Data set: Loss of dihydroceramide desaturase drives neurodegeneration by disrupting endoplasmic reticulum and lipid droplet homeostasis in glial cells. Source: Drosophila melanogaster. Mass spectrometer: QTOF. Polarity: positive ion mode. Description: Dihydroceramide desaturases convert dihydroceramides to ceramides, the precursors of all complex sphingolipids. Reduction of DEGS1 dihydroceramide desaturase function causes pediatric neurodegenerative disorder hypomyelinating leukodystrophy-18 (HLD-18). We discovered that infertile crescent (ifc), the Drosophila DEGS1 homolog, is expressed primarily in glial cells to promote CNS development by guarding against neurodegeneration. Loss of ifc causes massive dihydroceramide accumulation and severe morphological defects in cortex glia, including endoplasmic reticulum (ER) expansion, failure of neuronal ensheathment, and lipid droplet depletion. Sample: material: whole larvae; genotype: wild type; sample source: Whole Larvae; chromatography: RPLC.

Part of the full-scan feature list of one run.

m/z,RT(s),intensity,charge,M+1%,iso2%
235.057,81,3.0e3,-,-,-
320.975,81,2.8e3,-,-,-
349.231,81,2.7e3,-,-,-
501.079,81,2.5e3,-,-,-
170.061,81,2.3e3,-,-,-
374.107,81,2.3e3,-,-,-
670.110,81,2.1e3,-,-,-
349.976,81,1.9e3,-,-,-
326.984,81,1.8e3,-,-,-
559.101,81,1.7e3,-,-,-
182.129,81,1.6e3,-,-,-
192.074,81,1.5e3,-,-,-
260.027,82,9.7e3,-,-,-
296.066,82,9.2e3,1,10,-
142.948,82,7.5e3,-,-,-
200.067,82,7.1e3,-,-,-
321.985,82,5.7e3,-,-,-
200.040,82,4.6e3,-,-,-
352.056,82,4.0e3,-,-,-
374.038,82,3.7e3,-,-,-
765.180,82,3.7e3,1,32,42
238.967,82,3.1e3,-,-,-
491.052,82,3.0e3,-,-,-
191.075,82,2.9e3,-,-,-
343.967,82,2.8e3,-,-,-
226.105,82,2.6e3,-,-,-
226.952,82,2.6e3,-,-,-
385.953,82,2.4e3,-,-,-
559.039,82,1.8e3,-,-,-
264.014,82,6.1e3,-,-,-
481.023,82,5.2e3,1,17,71
82.945,82,4.8e3,-,-,-
87.044,82,4.5e3,-,-,-
216.923,82,2.0e3,-,-,-
266.011,82,1.9e3,-,-,-
540.979,82,1.8e3,-,-,-
285.996,82,1.7e3,-,-,-
124.937,82,1.7e3,-,-,-
245.161,83,7.4e3,-,-,-
192.026,83,5.8e3,-,-,-
214.006,83,4.2e3,-,-,-
224.028,83,3.9e3,-,-,-
151.048,83,3.7e3,-,-,-
101.071,83,3.3e3,-,-,-
118.122,83,3.3e3,-,-,-
88.076,83,2.6e3,-,-,-
538.982,83,2.5e3,-,-,-
533.156,83,2.2e3,-,-,-
507.036,83,1.9e3,-,-,-
202.179,83,1.7e3,-,-,-
274.090,83,1.6e3,-,-,-
248.149,83,1.4e3,-,-,-
180.903,83,8.8e3,-,-,-
96.921,83,6.9e3,-,-,-
145.049,83,6.0e3,-,-,-
177.024,83,6.0e3,-,-,-
496.996,83,3.9e3,-,-,-
152.032,83,3.2e3,-,-,-
98.918,83,2.9e3,-,-,-
498.994,83,2.8e3,-,-,-
556.952,83,2.5e3,-,-,-
276.180,83,2.4e3,-,-,-
554.956,83,2.1e3,-,-,-
162.955,83,2.0e3,-,-,-
112.895,84,1.1e4,-,-,-
192.159,84,5.5e3,-,-,-
214.141,84,2.8e3,-,-,-
188.035,84,2.7e3,-,-,-
254.019,84,2.2e3,-,-,-
258.980,84,2.2e3,-,-,-
279.988,84,2.0e3,-,-,-
158.921,84,1.5e3,-,-,-
449.066,84,5.1e3,1,21,15
114.892,84,5.1e3,-,-,-
236.998,84,4.5e3,-,-,-
196.877,84,3.7e3,-,-,-
274.953,84,2.6e3,-,-,-
276.000,84,2.5e3,-,-,-
229.980,84,2.3e3,-,-,-
150.012,84,2.3e3,-,-,-
133.058,84,2.0e3,-,-,-
512.970,84,1.7e3,-,-,-
132.987,84,1.6e3,-,-,-
207.013,85,9.4e3,-,-,-
203.052,85,8.1e3,-,-,-
134.019,85,5.0e3,-,-,-
192.038,85,3.6e3,-,-,-
501.038,85,3.4e3,-,-,-
200.974,85,3.4e3,-,-,-
155.042,85,2.8e3,-,-,-
164.028,85,2.6e3,-,-,-
222.987,85,2.6e3,-,-,-
204.061,85,2.3e3,-,-,-
781.153,85,2.1e3,-,-,-
409.111,85,1.9e3,-,-,-
207.997,85,1.9e3,-,-,-
149.992,85,1.6e3,-,-,-
178.992,85,4.7e3,-,-,-
568.161,85,3.5e3,1,23,-
216.947,85,3.3e3,-,-,-
